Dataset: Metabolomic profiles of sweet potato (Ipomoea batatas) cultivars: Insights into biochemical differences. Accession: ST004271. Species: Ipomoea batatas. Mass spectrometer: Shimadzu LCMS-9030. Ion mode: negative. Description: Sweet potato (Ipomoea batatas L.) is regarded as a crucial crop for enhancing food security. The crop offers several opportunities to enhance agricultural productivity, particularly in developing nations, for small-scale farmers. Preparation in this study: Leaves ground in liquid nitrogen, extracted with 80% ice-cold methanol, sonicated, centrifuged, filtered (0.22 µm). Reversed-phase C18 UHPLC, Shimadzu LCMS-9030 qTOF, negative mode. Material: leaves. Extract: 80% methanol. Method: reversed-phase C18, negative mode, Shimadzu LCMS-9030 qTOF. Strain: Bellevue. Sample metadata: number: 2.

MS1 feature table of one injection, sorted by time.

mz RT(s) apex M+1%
961.1508 273 1.0e3 -
577.2890 273 1.4e3 -
424.5389 273 1.3e3 -
424.3414 273 1.2e3 52
423.5885 273 1.2e3 -
423.5634 273 1.1e3 -
313.0359 273 1.6e3 -
424.4145 273 1.5e3 -
424.2918 273 1.5e3 55
424.4390 273 1.4e3 -
872.0729 273 1.0e3 -
423.6864 274 1.5e3 -
424.4878 274 1.4e3 58
424.3171 274 1.4e3 -
427.0443 274 1.2e3 -
327.9839 274 2.5e3 -
423.5029 274 1.2e3 -
423.4136 274 1.0e3 -
891.0519 274 9.6e2 -
423.2002 274 2.7e3 -
427.0405 274 1.5e3 -
344.0863 275 1.2e3 -
315.1276 275 2.9e3 -
480.9987 275 1.3e3 -
423.5090 275 1.0e3 -
577.2672 275 9.5e2 -
513.0095 275 2.1e3 23
455.2286 275 1.4e3 -
415.1985 275 9.3e2 -
423.2747 275 1.6e3 46
327.9508 275 1.3e3 -
487.3886 276 3.4e3 13
423.3754 276 1.3e3 70
423.6009 276 1.2e3 -
577.2785 276 1.7e3 -
423.3437 276 1.1e3 -
423.2863 276 9.2e2 -
225.0719 277 3.3e3 -
609.1493 277 9.5e2 -
487.3766 277 1.5e3 -
423.5229 277 1.4e3 -
327.9802 277 1.3e3 -
423.2699 277 1.1e3 -
423.4656 277 1.0e3 -
693.1419 277 9.1e2 -
577.2669 277 1.2e3 -
647.4130 277 1.4e3 -
515.2497 277 1.4e3 -
423.1635 278 2.5e3 -
598.2813 278 1.0e3 -
705.2404 278 1.1e3 -
543.1986 278 9.4e2 -
319.1223 278 9.3e2 -
635.3660 278 1.6e3 -
647.4310 278 1.4e3 -
645.1740 278 1.4e3 -
281.1374 278 2.6e3 -
437.2140 278 1.2e3 -
537.2844 278 1.1e3 -
481.2117 278 9.7e2 -
515.2694 278 9.3e2 -
435.2164 278 3.0e3 -
770.2583 278 1.0e3 -
888.4153 279 1.2e3 68
887.4119 279 1.1e3 -
183.1390 279 1.0e3 -
719.2586 279 2.1e3 -
215.1555 279 1.1e3 -
644.1746 279 2.9e3 -
720.2644 279 2.7e3 55
195.1389 279 1.2e3 -
487.3623 279 1.1e3 -
547.3125 279 1.0e3 -
840.0634 279 9.3e2 -
575.2148 280 1.6e3 42
283.0251 280 1.1e3 -
839.0590 280 2.2e3 -
393.2861 280 9.0e2 -
670.2577 280 1.1e3 -
416.0147 280 9.6e2 -
482.9988 281 1.7e3 -
809.0483 281 2.3e3 41
313.0721 281 3.4e3 -
503.2509 281 2.8e3 -
909.1577 281 1.9e3 54
603.1622 281 1.1e3 -
559.2564 282 2.2e3 -
423.1647 282 2.2e3 -
394.1402 282 1.3e3 -
625.2540 282 1.2e3 -
298.0483 282 1.0e3 -
213.2363 282 9.9e2 -
457.2454 282 1.5e3 -
693.3502 282 1.5e3 -
504.2542 282 1.0e3 -
603.1276 282 9.2e2 -
713.3629 282 1.2e3 -
560.2591 282 9.6e2 -
601.2666 283 2.4e3 48
329.2338 283 1.9e3 -
450.9880 283 1.3e3 -
757.3881 283 9.4e2 -
565.2206 283 3.4e3 -
957.2520 283 3.2e3 58
397.1644 284 1.6e3 -
647.4077 284 1.8e3 -
585.1969 284 1.8e3 46
557.1713 284 1.7e3 -
589.3245 285 2.3e3 37
587.2119 285 1.5e3 -
727.2297 285 2.0e3 -
577.2815 285 9.9e2 -
543.3185 285 1.7e3 46
669.2545 285 2.4e3 -
393.1313 285 1.2e3 -
314.0753 285 9.3e2 -
515.2691 286 9.1e2 -
479.2057 286 3.6e3 31
647.4194 286 1.7e3 -
501.3083 286 1.2e3 -
671.2681 286 1.4e3 -
515.2590 286 1.2e3 -
393.1472 286 1.7e3 -
647.4098 286 1.4e3 -
547.3133 286 1.3e3 -
661.2454 286 1.1e3 -
531.2255 286 9.6e2 -
537.2846 287 2.4e3 27
731.3278 287 1.3e3 -
728.2342 287 9.9e2 -
577.2846 287 1.2e3 -
741.3576 287 1.3e3 -
539.2833 288 1.1e3 -
647.4465 288 9.3e2 -
733.3670 288 1.9e3 -
785.3835 289 1.4e3 -
689.3762 289 1.2e3 -
285.2075 289 1.5e3 -
775.3552 289 1.2e3 -
489.2148 289 1.0e3 -
735.3800 289 1.0e3 -
538.1058 290 1.1e3 -
539.2154 290 1.8e3 41
522.2482 291 1.1e3 -
453.2141 291 1.1e3 -
239.1291 291 1.5e3 -
563.2780 291 1.2e3 -
683.3428 291 1.1e3 -
538.2356 292 3.4e3 69
871.4204 292 1.6e3 41
516.2234 292 1.6e3 -
463.0891 292 1.4e3 -
287.2229 292 1.9e3 -
915.4459 292 1.5e3 -
223.1105 292 1.1e3 -
361.1637 293 2.3e3 -
539.2353 293 1.5e3 -
515.2502 293 1.3e3 -
581.2726 293 1.2e3 -
591.3035 293 1.2e3 -
516.7239 293 9.2e2 -
236.1053 294 1.9e3 -
321.1381 294 3.3e3 -
221.1547 294 1.2e3 -
354.0928 295 9.2e2 -
395.0096 295 1.7e3 -
194.0539 295 1.4e3 -
663.2684 295 1.2e3 -
749.3408 295 9.8e2 -
493.2134 295 9.9e2 -
537.1027 296 3.3e3 -
515.2844 296 1.0e3 -
487.3779 297 1.4e3 -
453.2267 298 1.6e3 -
488.4037 298 1.6e3 -
543.1990 298 1.3e3 -
463.2553 298 2.3e3 -
521.2165 298 1.0e3 -
441.2500 298 2.5e3 -
505.2661 298 1.7e3 -
221.0665 298 9.7e2 -
583.2169 299 3.9e3 31
993.4701 299 3.6e3 53
567.2224 299 1.2e3 -
621.2152 299 2.0e3 41
490.2645 299 1.2e3 -
565.2709 300 1.4e3 -
488.3889 300 2.0e3 -
585.1655 300 1.3e3 57
509.2378 300 2.9e3 33
487.5028 300 1.1e3 -
488.3737 300 9.2e2 -
605.2985 301 9.0e2 -
487.3897 301 2.7e3 -
581.2390 301 1.1e3 -
727.2417 301 1.1e3 -
341.2339 302 1.0e3 -
437.2142 303 1.7e3 28
571.3134 304 1.2e3 -
436.2200 305 1.0e3 -
573.3291 306 2.4e3 41
595.3352 308 1.1e3 -
737.3618 308 1.9e3 -
669.2553 309 1.1e3 -
459.2032 309 1.1e3 -
449.1744 310 1.1e3 -
251.1653 312 2.0e3 -
403.1771 313 1.7e3 -
594.1348 313 8.9e2 -
593.1315 314 2.1e3 -
523.2911 315 2.8e3 -
565.2788 316 1.2e3 -
741.3940 316 9.7e2 -
733.3453 316 1.2e3 -
661.2833 316 1.0e3 -
561.2722 317 2.9e3 38
697.3666 317 9.2e2 -
549.1050 317 2.1e3 35
561.2092 317 1.2e3 -
653.4427 318 1.0e3 54
573.3291 320 2.2e3 -
593.2649 321 2.1e3 34
253.1032 321 1.1e3 -
431.1846 322 1.1e3 -
575.3081 323 2.3e3 -
471.2603 323 1.4e3 -
286.2390 323 4.0e3 23
377.1951 325 9.4e2 -
469.2443 326 1.2e3 -
429.2497 326 9.1e2 -
479.2599 327 9.0e2 -
448.2429 327 3.1e3 -
469.2222 329 1.4e3 -
360.2762 329 1.0e3 -
561.2921 330 9.1e2 -
471.2392 331 1.4e3 -
505.2814 331 1.6e3 -
325.2023 331 1.6e3 -
469.2450 332 1.0e3 -
471.2599 332 1.6e3 37
429.2498 333 1.2e3 -
447.1350 336 2.4e3 -
693.3350 336 1.3e3 -
717.2930 340 1.4e3 -
233.1548 340 1.1e3 -
463.2012 341 2.9e3 25
651.2471 341 1.4e3 46
311.2232 342 1.2e3 -
291.1967 342 1.5e3 -
659.2011 345 1.0e3 63
472.2640 345 1.5e3 -
221.1548 346 1.3e3 -
429.2499 346 2.2e3 32
432.2481 346 1.1e3 -
533.2894 347 1.0e3 -
431.2448 347 3.4e3 -
433.2597 348 2.2e3 -
577.3605 349 1.3e3 -
711.2345 350 9.2e2 -
531.2819 352 1.2e3 -
461.2322 352 1.9e3 -
315.2546 353 1.2e3 -
269.1314 354 1.3e3 -
707.3513 354 2.4e3 45
673.2171 359 2.8e3 59
361.2000 360 2.4e3 30
741.1482 360 1.4e3 -
291.1967 361 1.5e3 -
494.2853 362 2.8e3 -
593.2070 362 9.3e2 -
707.3518 363 2.2e3 -
695.3511 363 1.4e3 47
673.3451 363 1.0e3 -
709.3222 363 9.2e2 -
703.2292 364 1.4e3 -
529.2494 364 1.3e3 -
883.4202 365 1.2e3 -
531.2595 365 1.1e3 -
791.1561 365 1.1e3 -
250.1451 366 2.0e3 -
126.9046 366 1.4e3 -
627.2109 366 1.7e3 -
741.2053 366 9.0e2 68
721.2243 366 3.7e3 33
315.2542 367 1.3e3 -
805.1687 368 1.2e3 -
263.1663 368 9.0e2 -
545.2977 370 1.9e3 25
547.2689 370 1.6e3 -
820.1860 370 1.2e3 43
733.2386 371 2.0e3 57
819.1846 371 1.7e3 -
781.3235 371 1.4e3 -
712.4912 371 1.3e3 -
463.2478 371 1.9e3 -
809.4606 371 9.8e2 -
713.4681 372 1.6e3 -
676.5943 372 1.0e3 -
807.4869 372 3.4e3 -
725.2717 372 1.1e3 -
808.4636 372 2.6e3 -
724.9884 372 1.3e3 86
724.7388 372 9.2e2 -
721.9322 372 3.7e3 -
676.5192 372 2.4e3 -
723.9074 372 1.3e3 143
711.6157 372 1.1e3 -
723.2560 372 3.5e3 -
712.4781 372 2.3e3 -
739.3605 373 3.0e3 -
806.3232 373 2.3e3 -
676.2173 373 1.9e3 -
807.4549 373 1.6e3 -
718.1662 373 1.4e3 -
725.5408 373 9.5e2 -
722.2129 373 3.8e3 -
722.8125 373 2.8e3 -
722.8753 373 2.3e3 -
722.9048 373 2.3e3 -
723.8317 373 2.1e3 -
721.7715 373 1.3e3 -
724.9065 373 1.1e3 -
723.9428 373 9.2e2 -
722.6225 373 3.3e3 -
723.6980 373 2.1e3 -
713.4813 373 1.9e3 -
724.7706 373 1.4e3 -
724.1037 373 1.2e3 -
724.6660 373 1.2e3 -
676.0783 373 1.1e3 -
676.5551 373 1.0e3 -
722.6541 373 3.7e3 -
721.6749 373 2.8e3 -
723.4784 373 2.5e3 60
718.0038 373 1.4e3 -
724.9482 373 1.3e3 78
676.1354 373 1.2e3 -
724.1336 373 1.1e3 67
715.2679 373 9.1e2 -
722.2717 374 3.9e3 80
757.3434 374 3.2e3 -
808.4495 374 2.1e3 -
787.3508 374 1.6e3 50
740.3634 374 1.0e3 -
722.2424 374 3.9e3 79
443.1414 374 3.7e3 19
776.2897 374 3.1e3 -
723.6120 374 2.1e3 -
725.4566 374 1.2e3 -
277.1586 374 1.1e3 -
723.3218 374 3.3e3 -
721.8989 374 3.1e3 -
777.2872 374 3.1e3 -
721.7997 374 2.9e3 -
808.4931 374 1.5e3 -
718.1376 374 1.2e3 -
724.0026 374 1.1e3 -
722.7170 374 2.7e3 -
723.5718 374 2.6e3 -
461.1521 374 1.4e3 -
807.4741 374 3.5e3 -
721.7164 374 2.5e3 -
398.1392 374 1.8e3 -
712.5118 374 1.6e3 -
724.5242 374 1.6e3 66
676.2447 374 1.5e3 -
677.0414 374 1.3e3 -
758.3472 375 1.3e3 -
675.6209 375 1.1e3 -
722.0928 375 3.8e3 115
721.8664 375 3.3e3 -
676.0859 375 1.0e3 -
724.8035 375 9.4e2 -
723.5348 375 3.9e3 -
724.2681 375 2.4e3 -
791.3028 375 2.0e3 43
724.8641 375 1.6e3 -
675.2658 375 1.2e3 -
721.2339 375 9.4e2 -
676.5026 375 2.7e3 -
775.3447 375 1.4e3 -
774.2862 375 1.1e3 -
808.4791 376 2.2e3 -
807.4535 376 1.8e3 -
723.8711 376 1.7e3 -
743.3473 376 1.7e3 51
789.5044 376 1.1e3 -
779.3251 376 3.2e3 -
983.5623 376 1.1e3 -
677.1292 376 1.0e3 -
721.6457 376 3.6e3 -
724.3259 376 2.1e3 -
809.4706 376 1.0e3 -
711.4643 376 1.0e3 -
793.4324 376 1.4e3 -
792.3633 376 9.7e2 -
796.3041 377 1.9e3 -
676.5300 377 1.7e3 -
780.3288 377 1.3e3 -
753.2198 377 2.7e3 56
